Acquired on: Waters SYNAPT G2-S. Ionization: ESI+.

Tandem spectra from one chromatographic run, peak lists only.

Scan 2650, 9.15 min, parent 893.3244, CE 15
dominant, >30% at m/z 86.096, 120.082, 129.101, 136.075, 251.035, 776.263, 811.125, 818.411, 828.996, 849.362, 867.728, 878.466, 883.023, 890.770.

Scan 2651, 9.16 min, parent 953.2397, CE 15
dominant, >30% at m/z 812.988, 819.799, 822.579, 861.185, 867.539, 895.010, 910.066, 924.277, 935.962, 944.840, 948.214, 948.983, 949.942, 950.329.

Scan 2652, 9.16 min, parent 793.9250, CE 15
dominant, >30% at m/z 86.096, 88.041, 120.081, 129.104, 670.357, 682.054, 753.297, 768.830, 784.018, 784.544, 785.861, 789.545, 792.102, 793.919.

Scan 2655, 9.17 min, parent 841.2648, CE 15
dominant, >30% at m/z 64.892, 129.103, 441.214, 447.688, 696.249, 745.714, 752.251, 762.337, 774.449, 805.076, 815.536, 816.154, 830.649, 837.711.

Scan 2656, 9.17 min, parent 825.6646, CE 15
dominant, >30% at m/z 129.102, 133.037, 720.903, 729.499, 742.391, 756.207, 769.030, 776.860, 790.023, 793.429, 808.063, 815.226, 819.945.
intermediate, 10-30% at m/z 579.782.

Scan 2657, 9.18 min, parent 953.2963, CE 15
dominant, >30% at m/z 795.500, 837.347, 878.019, 885.123, 903.193, 918.241, 922.524, 936.056, 941.316, 945.151, 946.368, 947.955, 950.022, 953.301.

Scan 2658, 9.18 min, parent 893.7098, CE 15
dominant, >30% at m/z 129.102, 717.425, 717.924, 796.807, 807.608, 824.643, 824.997, 836.584, 841.339, 864.606, 871.437, 881.708, 889.735, 891.706.

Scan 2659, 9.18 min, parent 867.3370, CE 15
dominant, >30% at m/z 120.080, 126.876, 616.973, 792.396, 802.569, 824.848, 826.608, 831.798, 833.883, 842.909, 846.750, 848.442, 857.123.
intermediate, 10-30% at m/z 747.254.

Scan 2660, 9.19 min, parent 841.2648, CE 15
dominant, >30% at m/z 86.096, 120.081, 129.103, 688.892, 707.781, 717.435, 788.680, 791.483, 801.167, 822.140, 824.492, 837.378, 839.182, 839.332.

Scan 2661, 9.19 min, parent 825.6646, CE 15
dominant, >30% at m/z 120.081, 136.076, 660.422, 692.744, 728.969, 748.612, 754.233, 782.106, 786.957, 796.487, 802.356, 802.705, 807.042, 810.376.

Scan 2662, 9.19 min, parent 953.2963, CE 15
dominant, >30% at m/z 129.102, 643.945, 776.508, 827.011, 885.970, 906.850, 917.677, 935.266, 936.203, 941.832, 941.998, 942.118, 950.067, 951.162.

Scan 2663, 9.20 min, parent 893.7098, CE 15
dominant, >30% at m/z 120.080, 129.103, 789.732, 800.990, 813.857, 820.995, 824.341, 844.773, 858.731, 878.116, 889.607, 891.475, 891.962, 892.140.

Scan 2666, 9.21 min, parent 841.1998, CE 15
dominant, >30% at m/z 63.887, 725.242, 742.142, 750.005, 759.687, 777.371, 790.927, 798.380, 802.653, 804.988, 813.310, 813.759, 825.339, 832.317.

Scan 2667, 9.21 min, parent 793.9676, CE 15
dominant, >30% at m/z 86.096, 120.080, 129.102, 136.075, 395.289, 662.349, 688.362, 717.418, 718.822, 720.520, 764.411, 772.398, 789.306, 791.185.

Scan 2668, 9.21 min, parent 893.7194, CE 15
dominant, >30% at m/z 86.096, 120.080, 132.926, 738.634, 807.176, 807.349, 824.493, 842.192, 860.949, 861.043, 861.407, 877.617, 891.208, 893.724.

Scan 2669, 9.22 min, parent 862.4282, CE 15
dominant, >30% at m/z 75.929, 120.080, 129.102, 686.971, 727.698, 731.269, 786.673, 788.267, 796.783, 809.500, 814.426, 823.282, 852.434, 855.131.

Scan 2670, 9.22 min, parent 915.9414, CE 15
dominant, >30% at m/z 239.219, 584.833, 805.771, 810.260, 823.057, 826.771, 832.620, 852.951, 857.442, 859.700, 861.497, 881.079, 898.551, 909.835.

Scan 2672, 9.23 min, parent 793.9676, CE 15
dominant, >30% at m/z 84.082, 86.096, 101.070, 120.081, 129.102, 658.461, 757.402, 763.037, 770.569, 774.981, 783.118, 785.584, 791.354, 791.744.

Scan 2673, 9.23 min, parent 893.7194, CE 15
dominant, >30% at m/z 86.097, 717.929, 722.859, 729.578, 786.195, 815.635, 836.160, 856.948, 859.255, 869.275, 884.118, 890.740, 891.969, 892.048.

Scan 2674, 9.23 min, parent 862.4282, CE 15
dominant, >30% at m/z 120.081, 676.211, 677.956, 713.640, 749.616, 760.052, 796.725, 824.204, 825.941, 826.432, 844.256, 850.765, 854.725, 859.819.

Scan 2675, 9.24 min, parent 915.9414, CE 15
dominant, >30% at m/z 778.784, 783.994, 828.232, 836.636, 845.616, 846.518, 849.961, 855.067, 875.923, 891.161, 894.880, 897.167, 901.709, 911.674.

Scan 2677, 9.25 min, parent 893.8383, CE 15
dominant, >30% at m/z 140.895, 793.539, 820.559, 823.410, 841.458, 846.918, 853.975, 858.465, 860.292, 862.567, 866.882, 869.267, 876.104, 888.769.

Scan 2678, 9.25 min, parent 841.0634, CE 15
dominant, >30% at m/z 84.080, 129.101, 726.357, 740.524, 770.530, 804.873, 807.505, 817.213, 824.481, 826.989, 829.102, 836.578, 838.516, 839.432.

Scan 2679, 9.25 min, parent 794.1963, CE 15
dominant, >30% at m/z 84.081, 86.096, 120.081, 129.102, 714.251, 717.425, 717.909, 753.105, 770.744, 773.489, 784.305, 785.821, 791.393, 792.642.

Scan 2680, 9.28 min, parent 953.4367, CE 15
dominant, >30% at m/z 778.201, 837.447, 878.437, 896.107, 904.845, 908.373, 918.705, 927.796, 928.257, 934.090, 940.249, 943.369, 951.368, 953.428.

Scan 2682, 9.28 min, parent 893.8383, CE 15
dominant, >30% at m/z 129.102, 136.076, 814.673, 823.448, 826.354, 837.295, 856.797, 859.376, 864.133, 874.260, 879.196, 882.056, 888.929, 891.718.

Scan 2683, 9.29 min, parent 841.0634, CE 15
dominant, >30% at m/z 86.097, 120.081, 129.102, 717.430, 753.497, 779.167, 782.472, 793.522, 807.151, 816.072, 819.105, 828.205, 829.144, 839.338.

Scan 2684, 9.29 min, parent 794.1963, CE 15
dominant, >30% at m/z 70.065, 120.079, 129.101, 136.076, 596.824, 693.075, 699.386, 705.271, 717.425, 747.571, 760.724, 767.000, 775.659, 784.771.

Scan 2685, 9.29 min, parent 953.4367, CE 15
dominant, >30% at m/z 827.402, 836.456, 862.361, 873.069, 925.020, 932.168, 938.820, 940.548, 941.458, 942.038, 945.377, 946.355, 950.151, 953.425.

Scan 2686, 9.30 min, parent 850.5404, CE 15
dominant, >30% at m/z 84.080, 120.080, 129.103, 740.354, 743.509, 756.769, 817.208, 817.432, 826.867, 829.213, 834.158, 843.455, 844.154, 845.664.

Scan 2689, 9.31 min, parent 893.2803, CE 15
dominant, >30% at m/z 717.930, 759.241, 776.826, 816.296, 847.801, 864.146, 867.936, 868.545, 883.516, 884.651, 886.849, 887.876, 888.350, 891.585.

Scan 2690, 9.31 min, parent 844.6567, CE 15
dominant, >30% at m/z 129.103, 136.075, 578.525, 770.088, 772.103, 808.306, 820.303, 828.358, 834.929, 837.419, 838.484, 841.978, 842.697, 842.978.

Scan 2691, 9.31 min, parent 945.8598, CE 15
dominant, >30% at m/z 760.500, 806.648, 829.102, 829.803, 866.592, 877.812, 900.776, 903.645, 907.760, 913.415, 922.317, 922.976, 931.130, 941.807.

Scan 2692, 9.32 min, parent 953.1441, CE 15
dominant, >30% at m/z 202.963, 739.377, 802.390, 850.507, 898.895, 906.383, 912.233, 915.302, 929.150, 942.729, 944.914, 945.180, 951.229, 951.270.

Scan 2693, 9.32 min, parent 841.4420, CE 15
dominant, >30% at m/z 70.065, 120.081, 129.102, 136.075, 683.854, 717.429, 729.009, 753.829, 762.701, 809.925, 830.341, 830.497, 834.003, 839.248.

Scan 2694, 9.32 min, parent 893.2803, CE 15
dominant, >30% at m/z 585.278, 765.831, 818.739, 837.218, 838.343, 838.712, 863.785, 871.192, 876.400, 876.799, 885.949, 890.457, 891.320, 891.593.

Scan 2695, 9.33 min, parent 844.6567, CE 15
dominant, >30% at m/z 120.081, 129.102, 721.844, 725.218, 728.454, 734.605, 740.352, 785.224, 794.420, 833.839, 836.972, 838.075, 841.504, 842.289.

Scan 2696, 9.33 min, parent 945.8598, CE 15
dominant, >30% at m/z 619.037, 737.162, 737.857, 793.678, 859.140, 869.823, 870.948, 893.619, 907.721, 909.731, 925.514, 927.481, 932.628, 942.224.

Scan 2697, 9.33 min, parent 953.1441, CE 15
dominant, >30% at m/z 820.246, 820.932, 870.686, 888.191, 895.664, 911.781, 927.265, 929.150, 931.054, 937.531, 942.951, 947.991, 949.296, 950.986.

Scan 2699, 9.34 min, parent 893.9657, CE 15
dominant, >30% at m/z 64.972, 119.840, 792.389, 810.631, 820.109, 830.464, 841.604, 845.333, 854.591, 870.541, 878.122, 880.456, 891.587, 892.354.

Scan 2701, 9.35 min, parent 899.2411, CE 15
dominant, >30% at m/z 120.081, 794.622, 804.002, 809.100, 810.548, 820.866, 832.340, 841.503, 848.303, 851.193, 859.102, 872.377, 887.827, 888.088.

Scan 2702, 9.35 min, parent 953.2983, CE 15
dominant, >30% at m/z 120.081, 692.191, 747.876, 783.736, 870.416, 896.554, 919.374, 927.818, 938.404, 940.549, 941.674, 943.379, 944.089, 949.837.

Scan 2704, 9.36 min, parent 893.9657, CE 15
dominant, >30% at m/z 86.097, 129.102, 753.534, 788.698, 857.757, 868.693, 876.851, 877.438, 877.952, 879.259, 887.072, 889.023, 891.715, 892.153.

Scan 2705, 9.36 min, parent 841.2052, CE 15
dominant, >30% at m/z 70.064, 86.096, 129.099, 664.875, 756.159, 765.808, 791.315, 802.618, 804.823, 807.927, 809.262, 827.178, 830.570, 837.594.

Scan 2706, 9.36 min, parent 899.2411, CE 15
dominant, >30% at m/z 726.383, 742.599, 753.536, 824.085, 824.933, 827.708, 843.649, 856.646, 857.201, 862.042, 862.577, 868.042, 873.681, 886.103.

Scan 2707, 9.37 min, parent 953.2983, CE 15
dominant, >30% at m/z 951.778, 953.296.
intermediate, 10-30% at m/z 779.260, 815.904, 877.184, 910.886, 927.775, 929.244, 932.905, 937.930, 941.828, 950.670, 951.161, 951.647.

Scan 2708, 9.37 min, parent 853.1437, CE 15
dominant, >30% at m/z 136.076, 711.223, 737.974, 780.372, 790.462, 790.872, 795.427, 806.572, 807.599, 810.651, 816.954, 822.298, 824.039, 841.391.

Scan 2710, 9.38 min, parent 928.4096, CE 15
dominant, >30% at m/z 746.911, 789.011, 839.839, 843.030, 900.829, 901.749, 904.195, 906.351, 906.398, 907.343, 918.621, 920.805, 923.631, 925.368.

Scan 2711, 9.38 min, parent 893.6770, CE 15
dominant, >30% at m/z 84.080, 120.081, 129.103, 741.190, 794.143, 800.320, 841.773, 860.289, 863.692, 870.734, 882.610, 886.280, 889.894, 890.595.

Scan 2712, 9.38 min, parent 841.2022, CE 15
dominant, >30% at m/z 84.081, 656.722, 772.393, 795.894, 801.499, 802.579, 805.484, 808.931, 822.442, 824.786, 830.086, 831.636, 836.966, 838.711.

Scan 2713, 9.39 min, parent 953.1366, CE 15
dominant, >30% at m/z 156.026, 708.551, 786.954, 838.492, 844.393, 849.411, 916.493, 924.413, 928.256, 934.659, 940.680, 943.217, 943.392, 951.158.

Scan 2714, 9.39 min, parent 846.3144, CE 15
dominant, >30% at m/z 371.214, 718.309, 726.170, 730.389, 735.463, 748.175, 750.161, 805.959, 809.927, 820.872, 826.070, 834.250, 837.148, 844.492.

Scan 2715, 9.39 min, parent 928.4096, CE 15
dominant, >30% at m/z 187.125, 677.719, 759.887, 783.124, 792.114, 844.799, 862.210, 863.467, 865.631, 902.401, 914.010, 918.479, 921.429, 922.551.

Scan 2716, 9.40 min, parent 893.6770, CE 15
dominant, >30% at m/z 129.102, 756.016, 800.415, 810.920, 817.325, 829.527, 876.372, 880.553, 882.419, 883.155, 884.394, 889.892, 890.027, 891.775.

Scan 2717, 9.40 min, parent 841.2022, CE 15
dominant, >30% at m/z 120.081, 129.103, 700.067, 718.968, 758.839, 779.014, 793.812, 816.431, 816.754, 828.518, 830.888, 834.741, 836.006, 839.264.

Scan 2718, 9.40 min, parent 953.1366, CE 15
dominant, >30% at m/z 86.096, 759.492, 809.317, 840.579, 842.875, 856.264, 936.791, 940.407, 946.955, 947.452, 947.632, 949.430, 950.210, 951.445.

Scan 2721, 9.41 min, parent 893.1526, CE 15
dominant, >30% at m/z 64.915, 66.930, 88.098, 108.880, 743.311, 835.857, 855.285, 867.991, 872.132, 880.552, 882.841, 883.294, 884.646, 891.587.

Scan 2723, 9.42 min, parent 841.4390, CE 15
dominant, >30% at m/z 86.097, 120.082, 122.039, 129.101, 285.760, 672.708, 717.423, 724.935, 725.877, 748.311, 758.577, 797.635, 819.395, 832.590.

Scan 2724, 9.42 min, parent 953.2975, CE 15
dominant, >30% at m/z 663.335, 788.280, 882.018, 904.135, 907.925, 917.793, 922.027, 925.695, 936.731, 937.514, 946.127, 948.048, 950.504, 953.297.

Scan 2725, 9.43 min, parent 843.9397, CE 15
dominant, >30% at m/z 581.292, 763.064, 775.393, 781.975, 792.826, 797.148, 824.710, 825.639, 833.361, 834.545, 835.662, 839.586, 839.886, 842.111.

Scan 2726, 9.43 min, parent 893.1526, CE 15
dominant, >30% at m/z 129.102, 285.265, 739.452, 784.939, 798.487, 830.276, 834.927, 842.291, 845.646, 855.009, 872.924, 887.611, 890.386, 891.182.

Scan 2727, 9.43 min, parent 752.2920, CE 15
dominant, >30% at m/z 120.080, 129.102, 308.085, 576.255, 610.438, 649.750, 658.084, 678.182, 699.397, 714.653, 717.920, 746.197, 748.766, 748.934.

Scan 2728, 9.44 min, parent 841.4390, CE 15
dominant, >30% at m/z 86.098, 129.102, 136.076, 700.075, 732.740, 757.299, 776.253, 802.055, 813.583, 820.206, 820.781, 830.308, 838.281, 841.446.

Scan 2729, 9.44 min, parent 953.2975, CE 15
dominant, >30% at m/z 750.419, 805.149, 836.354, 845.823, 864.955, 882.897, 901.319, 903.429, 914.453, 939.791, 941.023, 941.914, 949.154, 950.925.

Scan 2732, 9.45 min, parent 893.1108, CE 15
dominant, >30% at m/z 110.874, 145.824, 238.276, 774.520, 812.400, 815.413, 828.046, 848.544, 859.262, 864.403, 871.691, 875.031, 880.322, 890.596.

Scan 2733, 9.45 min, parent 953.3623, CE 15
dominant, >30% at m/z 129.102, 305.727, 717.540, 821.533, 833.550, 897.739, 912.560, 928.705, 932.751, 933.270, 942.493, 951.101, 953.348, 953.369.

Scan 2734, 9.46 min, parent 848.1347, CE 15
dominant, >30% at m/z 86.096, 120.083, 129.103, 754.976, 789.547, 792.736, 803.981, 814.745, 819.054, 828.695, 832.128, 840.326, 840.830, 843.897.

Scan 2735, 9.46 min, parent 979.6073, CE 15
dominant, >30% at m/z 153.985, 735.922, 820.345, 866.259, 887.975, 918.473, 919.034, 929.127, 932.369, 950.629, 951.695, 972.494, 976.899, 977.859.

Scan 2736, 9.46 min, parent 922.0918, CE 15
dominant, >30% at m/z 722.407, 758.830, 797.505, 812.140, 826.084, 834.203, 854.381, 884.214, 887.232, 892.423, 894.743, 907.056, 908.003, 912.230.

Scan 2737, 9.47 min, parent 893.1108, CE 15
dominant, >30% at m/z 129.101, 711.374, 717.426, 798.314, 809.801, 811.417, 831.064, 842.628, 878.665, 882.026, 883.466, 883.702, 888.941, 890.622.

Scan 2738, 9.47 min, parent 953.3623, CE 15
dominant, >30% at m/z 723.798, 861.544, 870.977, 886.434, 890.942, 903.586, 917.380, 935.561, 942.355, 949.996, 950.429, 950.473, 951.574, 953.361.

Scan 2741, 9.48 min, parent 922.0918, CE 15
dominant, >30% at m/z 736.788, 769.387, 798.073, 815.918, 818.837, 821.913, 862.932, 869.457, 875.916, 900.662, 904.014, 904.822, 910.291, 911.961.

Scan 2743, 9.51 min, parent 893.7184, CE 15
dominant, >30% at m/z 129.101, 748.536, 759.756, 760.503, 763.245, 807.138, 810.141, 842.222, 863.065, 870.839, 873.031, 877.557, 877.814, 879.639.

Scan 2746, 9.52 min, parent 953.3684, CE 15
dominant, >30% at m/z 86.096, 717.427, 879.646, 880.311, 894.132, 898.944, 931.898, 940.356, 940.402, 944.232, 948.232, 949.391, 950.309, 950.690.

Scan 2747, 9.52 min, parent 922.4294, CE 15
dominant, >30% at m/z 120.081, 136.078, 715.598, 808.462, 849.422, 870.433, 877.447, 878.989, 899.073, 900.257, 905.312, 914.238, 917.566, 918.997.

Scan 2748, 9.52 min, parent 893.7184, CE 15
dominant, >30% at m/z 667.853, 717.428, 755.675, 760.947, 817.883, 842.260, 859.789, 861.942, 870.987, 878.538, 879.394, 883.868, 890.336, 890.663.

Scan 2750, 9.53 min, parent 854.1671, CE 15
dominant, >30% at m/z 86.096, 120.080, 291.145, 599.957, 625.836, 740.724, 763.898, 771.513, 774.043, 798.128, 814.432, 814.582, 817.692, 852.157.

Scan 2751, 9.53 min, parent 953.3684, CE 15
dominant, >30% at m/z 717.930, 784.326, 830.369, 851.525, 911.237, 911.260, 912.038, 916.149, 936.772, 941.835, 947.742, 948.374, 949.817, 951.160.

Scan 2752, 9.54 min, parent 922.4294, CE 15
dominant, >30% at m/z 86.098, 723.747, 773.227, 813.558, 825.428, 833.555, 842.413, 855.549, 867.296, 878.402, 887.618, 900.696, 904.916, 910.858.

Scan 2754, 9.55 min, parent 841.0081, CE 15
dominant, >30% at m/z 439.525, 765.600, 770.556, 794.441, 795.320, 811.417, 814.060, 816.236, 819.092, 820.128, 823.552, 834.784, 836.696, 838.478.

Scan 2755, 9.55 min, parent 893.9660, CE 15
dominant, >30% at m/z 771.836, 777.256, 818.934, 826.375, 848.014, 857.204, 864.800, 867.481, 873.508, 878.324, 882.143, 882.975, 884.677, 891.534.

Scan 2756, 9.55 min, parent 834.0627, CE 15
dominant, >30% at m/z 125.884, 136.076, 770.174, 829.395, 834.054.
intermediate, 10-30% at m/z 129.099, 214.076, 641.381, 688.738, 698.030, 715.025, 739.728, 811.420, 822.267.

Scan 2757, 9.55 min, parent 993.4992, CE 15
dominant, >30% at m/z 910.019, 921.642, 921.809, 927.204, 933.453, 948.622, 950.697, 957.157, 959.229, 972.957, 981.314, 985.781, 991.018, 991.568.

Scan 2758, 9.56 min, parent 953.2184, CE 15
dominant, >30% at m/z 129.102, 851.649, 881.995, 901.522, 910.172, 916.480, 918.711, 940.835, 941.828, 942.689, 943.312, 948.924, 950.326, 951.124.

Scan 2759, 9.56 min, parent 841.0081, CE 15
dominant, >30% at m/z 84.081, 120.081, 129.104, 718.246, 767.228, 773.958, 784.407, 802.818, 806.804, 822.318, 823.245, 825.157, 833.090, 838.182.

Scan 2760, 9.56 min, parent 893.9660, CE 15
dominant, >30% at m/z 86.096, 699.059, 721.997, 739.389, 849.238, 857.007, 861.786, 863.917, 867.087, 878.752, 880.144, 880.235, 885.477, 891.699.

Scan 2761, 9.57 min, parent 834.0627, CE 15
dominant, >30% at m/z 652.858, 709.379, 734.679, 735.181, 749.073, 752.408, 774.656, 778.865, 783.810, 809.761, 820.438, 827.570, 832.086, 832.273.

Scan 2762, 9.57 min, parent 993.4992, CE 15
dominant, >30% at m/z 749.311, 807.605, 820.432, 880.677, 887.213, 887.294, 924.995, 934.100, 936.561, 937.936, 949.869, 963.584, 984.737, 987.759.

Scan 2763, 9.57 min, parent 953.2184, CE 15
dominant, >30% at m/z 129.103, 848.176, 867.849, 880.936, 881.987, 882.598, 902.417, 903.012, 914.227, 916.200, 926.703, 946.452, 948.252, 953.222.

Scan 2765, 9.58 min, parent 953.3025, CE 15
dominant, >30% at m/z 794.885, 867.108, 875.509, 910.163, 915.385, 915.971, 917.159, 924.259, 925.856, 929.575, 933.039, 933.131, 941.352, 949.145.

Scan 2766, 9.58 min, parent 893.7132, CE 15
dominant, >30% at m/z 129.103, 198.093, 265.890, 820.178, 868.416, 873.066, 879.810, 888.626, 891.968.
intermediate, 10-30% at m/z 136.075, 778.303, 822.961, 852.737, 868.693.
